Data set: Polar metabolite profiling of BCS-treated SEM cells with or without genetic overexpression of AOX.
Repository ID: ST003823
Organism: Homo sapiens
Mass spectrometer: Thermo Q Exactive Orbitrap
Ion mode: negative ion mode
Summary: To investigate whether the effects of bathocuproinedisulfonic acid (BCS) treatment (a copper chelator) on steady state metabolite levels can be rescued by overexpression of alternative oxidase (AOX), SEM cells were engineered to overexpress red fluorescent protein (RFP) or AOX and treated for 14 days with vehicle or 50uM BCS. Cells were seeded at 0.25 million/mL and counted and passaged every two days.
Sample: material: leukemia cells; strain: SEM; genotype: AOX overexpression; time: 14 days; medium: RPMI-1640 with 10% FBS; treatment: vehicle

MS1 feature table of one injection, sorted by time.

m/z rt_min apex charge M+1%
175.088 9.70 4.8e5 - -
329.112 9.70 4.1e5 1 11
138.986 9.70 2.3e5 - -
350.073 9.70 2.2e5 - -
259.985 9.70 2.0e5 - -
347.043 9.70 2.0e5 - -
550.117 9.70 2.0e5 1 18
366.068 9.70 1.9e5 - -
358.091 9.70 1.9e5 - -
185.112 9.70 1.3e5 - -
335.043 9.70 1.3e5 - -
237.124 9.70 1.3e5 - -
717.192 9.70 1.2e5 - -
362.993 9.70 8.1e4 - -
505.143 9.70 7.4e4 - -
173.045 9.70 6.7e4 - -
225.149 9.70 6.5e4 - -
341.073 9.70 6.5e4 - -
154.062 9.70 5.6e4 - -
279.233 9.70 5.4e4 - -
291.008 9.70 5.2e4 - -
240.059 9.70 5.1e4 - -
688.213 9.72 7.4e4 - -
78.959 9.72 8.7e5 - -
156.030 9.72 1.3e5 - -
146.025 9.72 1.1e5 - -
173.118 9.72 9.6e4 - -
337.094 9.72 8.0e4 - -
233.030 9.72 7.6e4 - -
568.130 9.72 7.5e4 - -
232.946 9.72 7.0e4 - -
112.988 9.75 7.6e5 - -
435.078 9.75 6.1e5 1 19
130.051 9.75 5.6e5 - -
154.027 9.75 3.9e5 - -
242.080 9.75 3.6e5 1 10
284.267 9.75 2.0e5 1 19
114.019 9.75 2.0e5 - -
228.064 9.75 2.0e5 - -
88.040 9.75 1.3e5 - -
261.073 9.75 1.2e5 - -
229.958 9.75 1.0e5 - -
131.082 9.75 9.2e4 - -
193.008 9.75 9.0e4 - -
280.035 9.77 4.0e5 - -
312.085 9.77 8.6e4 - -
168.043 9.77 1.2e6 1 4
122.985 9.77 5.8e5 - -
152.012 9.77 3.6e5 - -
218.035 9.77 2.2e5 - -
95.962 9.77 2.1e5 - -
167.035 9.77 1.1e5 - -
96.009 9.77 9.9e4 - -
427.125 9.77 9.7e4 - -
175.037 9.77 9.5e4 - -
126.020 9.77 8.5e4 - -
226.048 9.77 8.2e4 - -
174.088 9.77 7.7e4 - -
365.125 9.77 7.4e4 - -
98.974 9.77 6.8e4 - -
123.993 9.77 6.7e4 - -
160.061 9.77 6.1e4 - -
548.190 9.79 1.1e5 - -
145.014 9.80 8.5e5 - -
197.977 9.80 1.7e5 - -
172.958 9.80 1.0e5 - -
220.032 9.80 8.8e4 - -
187.061 9.80 7.9e4 - -
303.044 9.80 7.8e4 - -
148.994 9.80 5.8e4 - -
205.035 9.80 5.8e4 - -
153.989 9.80 5.7e4 - -
261.061 9.80 5.6e4 - -
136.040 9.82 2.7e5 - -
129.030 9.82 9.4e4 - -
163.113 9.82 6.9e4 - -
337.041 9.82 6.8e4 - -
211.097 9.82 5.6e4 - -
374.086 9.84 1.8e5 - -
134.047 9.85 2.6e5 - -
241.217 9.85 1.4e5 - -
869.192 9.85 1.3e5 - -
184.038 9.85 8.6e4 - -
81.046 9.85 7.7e4 - -
122.033 9.85 6.1e4 - -
154.087 9.85 6.1e4 - -
686.125 9.87 8.1e5 1 29
300.049 9.87 2.0e5 - -
689.128 9.87 1.5e5 - -
149.045 9.87 1.1e5 - -
197.912 9.87 7.7e4 - -
125.024 9.87 6.5e4 - -
131.023 9.87 5.2e4 - -
251.024 9.90 2.8e5 - -
249.149 9.90 1.8e5 - -
197.994 9.90 1.2e5 - -
193.035 9.90 1.1e5 - -
153.990 9.90 1.0e5 - -
154.003 9.90 8.6e4 - -
509.057 9.90 7.0e4 - -
